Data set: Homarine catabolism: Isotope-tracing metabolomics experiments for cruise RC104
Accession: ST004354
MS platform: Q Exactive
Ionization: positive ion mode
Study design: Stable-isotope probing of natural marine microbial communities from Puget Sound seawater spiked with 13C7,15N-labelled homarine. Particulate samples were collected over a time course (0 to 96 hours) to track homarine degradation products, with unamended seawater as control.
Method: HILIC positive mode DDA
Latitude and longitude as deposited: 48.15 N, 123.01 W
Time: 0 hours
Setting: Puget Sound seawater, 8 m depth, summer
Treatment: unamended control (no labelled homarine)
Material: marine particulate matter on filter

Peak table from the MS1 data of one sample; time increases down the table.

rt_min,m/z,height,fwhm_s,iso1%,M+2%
17.03,110.060,7.4e3,25,-,-
17.03,175.123,7.3e3,110,-,-
17.03,186.036,7.3e3,32,-,-
17.06,142.048,1.2e4,19,-,-
17.06,176.025,9.2e3,16,-,-
17.08,212.986,1.9e4,234,-,-
17.08,105.074,9.6e3,75,-,-
17.08,201.001,6.8e3,10,-,-
17.08,102.067,6.8e3,39,-,-
17.11,83.536,8.2e3,19,-,-
17.11,100.051,7.0e3,16,-,-
17.11,436.342,6.4e3,60,-,-
17.11,647.883,5.8e3,29,-,-
17.13,197.017,6.0e3,20,-,-
17.15,211.107,6.8e3,12,-,-
17.15,125.082,6.4e3,19,-,-
17.15,295.978,6.2e3,32,-,-
17.15,112.076,5.9e3,35,-,-
17.18,525.893,8.5e3,58,-,-
17.20,161.096,2.1e4,688,-,-
17.20,242.019,1.1e4,75,-,-
17.20,196.975,8.6e3,20,-,-
17.20,202.918,6.1e3,11,-,-
17.20,256.165,5.8e3,11,-,-
17.22,142.048,1.3e4,19,-,-
17.22,253.961,6.5e3,146,-,-
17.22,252.931,6.2e3,29,-,-
17.22,288.924,5.8e3,10,-,-
17.22,354.977,5.8e3,14,-,-
17.25,164.080,1.0e4,11,-,-
17.25,125.047,7.2e3,11,-,-
17.29,355.368,6.9e3,36,-,-
17.29,244.190,6.3e3,68,-,-
17.29,415.981,6.0e3,32,-,-
17.32,123.032,2.5e4,39,-,-
17.32,164.053,1.4e4,39,-,-
17.32,229.950,9.6e3,120,-,-
17.32,498.915,7.3e3,17,-,-
17.32,166.073,7.0e3,17,-,-
17.32,186.036,6.5e3,11,-,-
17.32,74.093,6.2e3,34,-,-
17.34,243.016,5.9e3,21,-,-
17.37,88.087,8.1e3,129,-,-
17.39,439.994,1.0e4,155,-,-
17.39,125.082,7.3e3,12,-,-
17.39,259.020,6.7e3,23,-,-
17.41,112.087,9.2e3,120,-,-
17.41,165.051,6.4e3,17,-,-
17.44,222.112,7.8e3,50,-,-
17.44,165.147,7.2e3,99,-,-
17.44,134.096,6.8e3,17,-,-
17.44,329.964,6.6e3,13,-,-
17.44,140.082,6.4e3,27,-,-
17.44,374.962,5.9e3,39,-,-
17.46,438.997,8.9e3,142,-,-
17.46,308.957,8.2e3,23,-,-
17.46,358.201,8.0e3,19,-,-
17.49,415.981,8.2e3,14,-,-
17.49,184.037,5.8e3,36,-,-
17.51,156.983,1.9e4,58,-,-
17.51,497.918,8.7e3,175,-,-
17.51,305.956,6.9e3,14,-,-
17.51,288.924,6.3e3,11,-,-
17.51,73.040,6.3e3,23,-,-
17.53,243.206,6.7e3,40,-,-
17.53,275.175,6.1e3,22,-,-
17.53,95.019,6.1e3,31,-,-
17.56,269.974,1.1e4,105,-,-
17.56,252.144,8.1e3,27,-,-
17.58,259.008,7.3e3,249,-,-
17.58,558.917,6.9e3,97,-,-
17.58,244.190,6.0e3,6,-,-
17.58,90.055,6.0e3,16,-,-
17.60,192.954,6.1e3,11,-,-
17.63,115.060,1.1e4,25,-,-
17.63,200.005,7.0e3,63,-,-
17.65,83.066,9.4e3,20,-,-
17.65,139.028,8.0e3,17,-,-
17.65,163.075,8.0e3,26,-,-
17.65,327.943,7.9e3,83,-,-
17.65,245.020,7.5e3,26,-,-
17.65,286.985,7.4e3,6,-,-
17.65,134.096,6.6e3,9,-,-
17.68,126.035,6.9e3,33,-,-
17.68,149.117,6.3e3,23,-,-
17.68,300.965,5.8e3,12,-,-
17.70,416.978,6.8e3,24,-,-
17.70,311.955,6.3e3,44,-,-
17.73,279.001,1.0e4,113,-,-
17.73,183.035,9.2e3,40,-,-
17.73,123.055,8.1e3,47,-,-
17.75,319.113,7.0e3,10,-,-
17.75,104.107,6.7e3,13,-,-
17.75,116.127,6.1e3,13,-,-
17.75,87.056,6.0e3,23,-,-
17.75,80.980,5.8e3,16,-,-
17.78,197.972,1.1e4,48,-,-
17.78,498.914,8.9e3,51,-,-
17.78,153.050,8.7e3,96,-,-
17.78,309.954,8.5e3,95,-,-
